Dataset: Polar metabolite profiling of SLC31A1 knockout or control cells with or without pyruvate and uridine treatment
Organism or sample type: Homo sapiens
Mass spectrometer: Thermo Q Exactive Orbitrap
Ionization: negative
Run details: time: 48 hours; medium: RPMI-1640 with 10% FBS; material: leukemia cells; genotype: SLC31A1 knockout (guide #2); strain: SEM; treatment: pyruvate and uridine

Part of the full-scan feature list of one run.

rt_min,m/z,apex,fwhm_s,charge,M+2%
18.06,185.112,1.1e5,18,-,-
18.06,126.020,9.6e4,9,-,-
18.06,315.902,8.2e4,9,-,-
18.06,76.200,8.1e4,7,-,-
18.06,297.914,7.5e4,6,-,-
18.06,540.820,7.3e4,6,-,-
18.08,122.025,1.6e5,9,-,-
18.08,122.931,1.1e5,16,-,-
18.08,412.887,8.0e4,18,-,-
18.08,171.139,7.7e4,9,-,-
18.11,408.884,3.9e5,3,-,-
18.11,266.929,1.8e5,15,-,-
18.11,420.864,1.6e5,3,-,-
18.11,103.028,1.3e5,4,-,-
18.11,246.023,1.0e5,3,-,-
18.11,111.020,8.8e4,6,-,-
18.11,121.041,7.3e4,10,-,-
18.13,163.015,1.9e5,6,-,-
18.13,229.022,1.3e5,9,-,-
18.13,352.894,7.5e4,9,-,-
18.16,162.953,3.6e5,7,-,-
18.16,799.731,2.2e5,10,-,-
18.18,673.770,3.7e5,6,1,-
18.18,726.752,3.6e5,9,-,-
18.18,693.766,2.9e5,10,1,-
18.18,779.735,2.3e5,7,-,-
18.18,461.837,1.8e5,7,-,-
18.18,409.855,1.7e5,7,-,-
18.18,162.905,1.6e5,9,-,-
18.18,878.710,1.2e5,6,-,-
18.18,694.268,9.6e4,6,2,-
18.18,188.956,8.9e4,7,-,-
18.20,587.799,1.6e5,7,-,-
18.20,409.357,1.1e5,9,-,-
18.21,640.783,2.9e5,9,1,-
18.21,746.747,2.6e5,12,-,-
18.21,620.786,2.5e5,9,1,-
18.21,832.715,1.8e5,6,-,-
18.21,843.388,1.4e5,6,-,-
18.21,163.016,1.1e5,9,-,-
